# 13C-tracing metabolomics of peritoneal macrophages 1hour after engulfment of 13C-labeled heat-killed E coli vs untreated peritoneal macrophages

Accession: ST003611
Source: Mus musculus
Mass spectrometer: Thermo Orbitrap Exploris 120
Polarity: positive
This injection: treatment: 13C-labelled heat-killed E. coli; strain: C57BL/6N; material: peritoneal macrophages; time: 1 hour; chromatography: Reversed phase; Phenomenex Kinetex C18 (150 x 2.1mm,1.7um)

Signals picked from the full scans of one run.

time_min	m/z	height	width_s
0.32	110.020	8.1e5	15
0.34	82.537	1.2e6	2
0.34	83.038	1.2e5	5
0.35	303.884	7.3e4	23
0.35	111.522	1.3e5	32
0.36	82.537	1.3e6	2
0.36	112.018	4.6e5	13
0.37	90.009	9.2e4	6
0.37	202.078	1.1e6	4
0.38	81.521	1.2e6	6
0.38	110.522	7.6e4	3
0.40	159.965	7.6e4	26
0.40	101.012	5.8e4	5
0.41	82.537	1.3e6	4
0.41	182.985	6.4e5	13
0.44	79.018	1.1e6	7
0.44	159.962	6.1e4	27
0.46	186.956	8.8e5	15
0.46	110.522	8.5e4	4
0.47	199.988	3.0e5	31
0.47	82.537	1.3e6	4
0.47	202.078	1.1e6	2
0.48	156.966	1.6e5	26
0.48	101.012	5.8e4	3
0.48	254.949	7.6e4	27
0.48	110.522	7.0e4	1
0.49	114.972	1.8e5	30
0.49	128.951	5.9e4	26
0.49	90.009	8.0e4	2
0.50	81.521	1.2e6	3
0.50	111.020	1.1e6	6
0.50	236.939	1.4e5	30
0.51	176.972	6.5e5	31
0.51	204.967	1.2e5	28
0.52	100.510	8.0e5	2
0.52	171.993	3.4e5	31
0.52	130.967	2.4e5	30
0.52	90.009	1.0e5	4
0.53	148.977	2.9e5	30
0.53	201.008	8.2e4	28
0.53	100.510	7.5e5	2
0.53	74.032	1.4e5	1
0.54	167.013	7.5e5	1
0.54	82.022	2.4e5	1
0.54	243.922	8.4e4	24
0.54	225.912	7.7e4	3
0.54	100.025	5.1e5	1
0.54	250.960	2.9e5	2
0.54	227.945	1.6e5	2
0.54	205.438	9.5e4	2
0.54	70.514	7.5e4	2
0.54	156.593	7.4e4	2
0.54	170.041	7.3e4	1
0.55	102.553	1.2e6	2
0.55	74.531	1.1e6	2
0.55	74.032	9.5e5	2
0.55	242.000	9.4e5	1
0.55	265.016	5.3e5	1
0.55	169.046	5.2e5	2
0.55	74.033	4.2e5	1
0.55	84.038	3.6e5	2
0.55	146.030	3.2e5	2
0.55	129.020	3.0e5	1
0.55	72.028	2.9e5	2
0.55	91.045	2.8e5	2
0.55	82.014	2.4e5	2
0.55	99.034	1.9e5	2
0.55	124.041	1.7e5	2
0.55	103.053	1.4e5	2
0.55	333.003	1.3e5	2
0.55	255.939	1.0e5	2
0.55	139.018	9.9e4	2
0.55	168.051	9.7e4	2
0.55	266.938	8.9e4	2
0.55	92.040	7.9e4	1
0.55	136.008	7.6e4	2
0.55	103.561	7.6e4	2
0.55	251.961	6.2e4	1
0.55	283.026	5.8e4	1
0.55	112.087	1.1e6	2
0.55	152.036	9.1e5	2
0.55	91.543	7.0e5	2
0.55	239.967	5.3e5	2
0.55	257.977	3.7e5	2
0.55	129.020	3.5e5	1
0.55	84.960	3.4e5	2
0.55	141.051	3.2e5	2
0.55	82.022	2.9e5	1
0.55	71.529	2.6e5	1
0.55	202.228	2.4e5	3
0.55	111.010	1.8e5	2
0.55	244.947	1.7e5	2
0.55	103.552	1.6e5	2
0.55	235.000	1.6e5	2
0.55	162.007	1.6e5	2
0.55	79.520	1.5e5	1
0.55	93.121	1.4e5	2
0.55	260.010	1.3e5	1
0.55	118.035	1.2e5	2
0.55	95.546	1.1e5	2
0.55	104.542	1.1e5	2
0.55	216.951	1.0e5	2
0.55	91.524	1.0e5	2
0.55	234.961	9.7e4	1
0.55	218.984	9.4e4	1
0.55	103.055	8.5e4	2
0.55	92.541	8.4e4	2
0.55	325.965	8.1e4	1
0.55	166.114	8.0e4	2
0.55	280.993	7.7e4	1
0.55	225.987	7.3e4	1
0.55	111.043	6.5e4	1
0.55	97.534	6.4e4	1
0.55	242.623	6.3e4	1
0.55	164.067	6.0e4	2
0.55	253.011	5.8e4	1
0.56	94.546	1.1e6	2
0.56	88.023	7.2e5	2
0.56	110.542	4.8e5	2
0.56	234.145	4.7e5	1
0.56	92.523	3.9e5	2
0.56	111.039	3.3e5	2
0.56	102.536	2.9e5	2
0.56	89.108	2.9e5	3
0.56	97.992	2.9e5	2
0.56	108.571	1.9e5	1
0.56	96.553	1.8e5	2
0.56	185.023	1.3e5	2
0.56	100.033	1.3e5	2
0.56	104.031	1.2e5	2
0.56	101.618	1.1e5	2
0.56	90.028	1.1e5	2
0.56	229.099	9.8e4	2
0.56	81.014	8.8e4	2
0.56	255.944	8.7e4	2
0.56	188.212	8.4e4	3
0.56	101.025	8.2e4	1
0.56	72.009	7.2e4	2
0.56	103.051	7.1e4	2
0.56	118.078	7.0e4	1
0.56	102.970	6.3e4	1
0.56	250.612	6.3e4	2
0.56	101.528	5.9e4	2
0.56	232.928	5.9e4	1
0.56	163.084	9.1e5	1
0.56	109.579	8.0e5	1
0.56	204.134	7.8e5	2
0.56	102.571	7.3e5	1
0.56	218.150	6.9e5	2
0.56	117.576	5.3e5	1
0.56	129.576	5.0e5	1
0.56	258.145	4.4e5	1
0.56	124.584	3.2e5	1
0.56	262.151	3.0e5	1
0.56	138.089	2.9e5	1
0.56	206.119	2.9e5	1
0.56	248.160	2.6e5	1
0.56	275.171	2.4e5	2
0.56	314.104	2.4e5	1
0.56	115.579	2.1e5	1
0.56	232.140	1.8e5	1
0.56	395.130	1.5e5	1
0.56	129.102	1.5e5	1
0.56	146.165	1.3e5	3
0.56	261.156	1.2e5	1
0.56	138.581	1.0e5	1
0.56	129.594	9.0e4	1
0.56	220.202	8.3e4	3
0.56	146.081	6.1e4	2
0.57	116.071	1.2e6	1
0.57	138.114	1.1e6	1
0.57	325.161	6.3e5	1
0.57	115.087	6.0e5	1
0.57	163.108	5.6e5	1
0.57	152.130	3.7e5	1
0.57	122.587	3.4e5	1
0.57	136.106	2.7e5	1
0.57	72.081	2.7e5	3
0.57	121.088	2.7e5	1
0.57	131.579	2.1e5	1
0.57	246.156	2.1e5	3
0.57	298.097	1.9e5	1
0.57	309.166	1.9e5	1
0.57	123.582	1.9e5	2
0.57	276.155	1.6e5	2
0.57	137.111	1.4e5	1
0.57	257.124	1.3e5	1
0.57	150.123	1.3e5	1
0.57	120.104	1.2e5	1
0.57	122.058	1.2e5	2
0.57	204.207	1.1e5	3
0.57	114.061	1.1e5	1
0.57	262.140	1.1e5	1
0.57	145.050	6.1e4	1
0.57	138.587	6.0e4	1
0.57	162.097	4.4e5	2
0.57	136.146	3.0e5	2
0.57	131.129	2.3e5	2
0.57	347.142	1.8e5	1
0.57	298.187	1.8e5	2
0.57	170.092	1.5e5	4
0.57	272.944	9.8e5	1
0.57	259.064	7.4e5	2
0.57	288.922	6.6e5	1
0.57	220.935	6.0e5	1
0.57	155.079	5.8e5	2
0.57	204.957	5.1e5	1
0.57	340.932	5.0e5	1
0.57	408.919	4.7e5	1
0.57	161.128	4.1e5	2
0.57	245.048	4.1e5	2
0.57	476.907	3.7e5	1
0.57	424.897	3.7e5	1
0.57	356.910	3.5e5	1
0.57	197.097	3.2e5	2
0.57	544.895	3.2e5	1
0.57	182.078	3.1e5	1
0.57	492.884	2.8e5	1
0.57	612.882	2.5e5	1
0.57	560.871	2.2e5	1
0.57	218.223	2.0e5	3
0.57	304.895	1.8e5	1
0.57	696.846	1.6e5	1
0.57	140.068	1.6e5	3
0.57	265.084	1.5e5	1
0.57	748.856	1.5e5	1
0.57	160.096	1.5e5	2
0.57	245.186	1.3e5	1
0.57	816.845	1.2e5	1
0.57	226.116	1.2e5	1
0.57	226.208	1.1e5	3
0.58	327.052	1.2e6	2
0.58	463.027	6.5e5	1
0.58	313.036	6.5e5	2
0.58	531.014	6.3e5	1
0.58	395.039	5.9e5	1
0.58	178.059	5.3e5	2
0.58	599.002	5.1e5	1
0.58	666.989	4.6e5	1
0.58	516.998	3.8e5	2
0.58	584.986	3.7e5	1
0.58	200.041	3.6e5	2
0.58	381.023	3.2e5	2
0.58	652.973	2.8e5	1
0.58	752.914	2.8e5	1
0.58	684.926	2.5e5	1
0.58	333.072	2.4e5	1
0.58	720.961	2.2e5	1
0.58	336.016	2.1e5	1
0.58	343.025	2.1e5	2
0.58	680.869	2.0e5	1
0.58	628.859	1.8e5	1
0.58	616.939	1.6e5	1
0.58	318.053	1.5e5	1
0.58	711.912	1.4e5	1
0.58	537.034	1.3e5	1
0.58	404.003	1.2e5	1
0.58	733.848	1.2e5	1
0.58	268.028	1.2e5	1
0.58	764.834	1.2e5	1
0.58	329.010	1.0e5	1
0.58	401.059	9.1e4	1
0.58	600.883	1.0e6	1
0.58	974.814	6.6e5	1
0.58	737.359	4.7e5	1
0.58	669.372	4.4e5	1
0.58	771.353	4.4e5	1
0.58	677.358	4.2e5	1
0.58	635.378	3.7e5	1
0.58	181.139	3.7e5	3
0.58	219.083	3.4e5	2
0.58	449.011	3.4e5	2
0.58	805.347	3.4e5	1
0.58	734.977	3.2e5	1
0.58	873.334	3.0e5	1
0.58	198.190	2.7e5	2
0.58	197.101	2.7e5	2
0.58	726.907	2.6e5	1
0.58	802.964	2.6e5	1
0.58	907.327	2.6e5	1
0.58	941.322	2.3e5	1
0.58	692.913	2.0e5	1
0.58	207.051	1.9e5	2
0.58	820.901	1.9e5	1
0.58	870.952	1.9e5	1
0.58	760.901	1.8e5	1
0.58	658.919	1.7e5	1
0.58	788.948	1.4e5	1
0.58	469.047	1.3e5	1
0.58	216.207	1.3e5	2
0.58	539.978	1.2e5	1
0.58	862.881	1.2e5	1
0.58	240.132	1.2e5	2
0.58	471.990	1.1e5	1
0.58	546.988	1.0e5	2
0.58	522.015	9.1e4	1
0.58	76.094	8.8e4	2
0.58	268.163	8.8e4	2
0.58	411.013	7.0e4	2
0.59	820.819	1.3e6	1
0.59	202.078	1.2e6	26
0.59	880.819	1.2e6	1
0.59	684.844	1.1e6	1
0.59	872.832	1.0e6	1
0.59	394.874	9.4e5	1
0.59	888.806	9.2e5	1
0.59	462.862	8.9e5	1
0.59	608.869	8.7e5	1
0.59	914.813	8.4e5	1
0.59	948.807	8.2e5	1
0.59	122.925	7.2e5	2
0.59	802.799	6.5e5	1
0.59	666.825	6.4e5	1
0.59	734.812	6.2e5	1
0.59	711.352	6.1e5	1
0.59	530.849	6.1e5	1
0.59	940.820	5.9e5	1
0.59	703.366	5.5e5	1
0.59	598.837	5.5e5	1
0.59	794.812	5.3e5	1
0.59	745.346	5.2e5	1
0.59	70.542	5.2e5	1
0.59	828.807	5.0e5	1
0.59	956.794	4.9e5	1
0.59	78.096	4.7e5	1
0.59	870.787	4.6e5	1
0.59	862.800	4.6e5	1
0.59	726.825	4.4e5	1
0.59	813.334	4.4e5	1
0.59	616.856	4.4e5	1
0.59	753.333	4.0e5	1
0.59	365.193	3.9e5	2
0.59	896.794	3.9e5	1
0.59	938.774	3.8e5	1
0.59	779.340	3.8e5	1
0.59	847.327	3.6e5	1
0.59	658.837	3.5e5	1
0.59	441.189	3.5e5	2
0.59	881.321	3.4e5	1
0.59	839.340	3.3e5	1
0.59	85.651	3.2e5	1
0.59	574.876	2.7e5	1
0.59	265.112	2.7e5	2
0.59	93.205	2.5e5	1
0.59	964.781	2.3e5	1
0.59	719.340	2.3e5	1
0.59	828.889	1.8e5	1
0.59	260.197	1.3e5	2
0.59	508.857	1.2e5	1
0.59	699.855	1.2e5	1
0.59	193.035	1.1e5	1
0.59	293.209	9.7e4	1
0.59	180.136	9.5e4	2
0.59	193.131	9.4e4	2
0.59	559.021	9.4e4	1
0.59	491.033	9.3e4	1
0.59	351.057	1.1e6	1
0.59	326.887	4.9e5	1
0.59	123.594	2.5e5	2
0.59	246.181	1.9e5	3
0.59	218.186	1.4e5	2
0.59	479.000	1.2e5	2
0.59	198.126	1.0e5	3
0.59	232.202	8.2e4	2
0.60	277.062	7.2e5	2
0.60	299.044	6.7e5	1
0.60	150.014	5.1e5	1
0.60	207.972	4.1e5	1
0.60	275.960	2.3e5	1
0.60	96.922	1.2e6	1
0.60	180.904	1.2e6	2
0.60	206.894	1.1e6	1
0.60	206.055	9.7e5	1
0.60	106.050	9.5e5	1
0.60	177.025	9.2e5	1
0.60	133.061	7.2e5	2
0.60	208.891	7.1e5	1
0.60	155.043	6.6e5	1
0.60	164.008	5.8e5	2
0.60	199.991	5.7e5	1
0.60	257.949	5.2e5	1
0.60	305.001	5.1e5	2
0.60	185.990	4.7e5	1
0.60	341.028	3.8e5	1
0.60	207.014	2.7e5	1
0.60	403.029	2.5e5	1
0.60	112.896	2.2e5	1
0.60	76.039	1.8e5	1
0.60	276.167	1.7e5	3
0.60	234.109	1.4e5	1
0.60	238.045	1.2e5	1
0.61	256.821	1.0e6	1
0.61	254.824	7.9e5	1
0.61	105.111	5.2e5	1
0.61	138.907	5.1e5	1
0.61	258.818	4.9e5	1
0.61	185.960	4.4e5	2
0.61	164.128	3.3e5	1
0.61	285.903	3.1e5	1
0.61	272.795	2.9e5	1
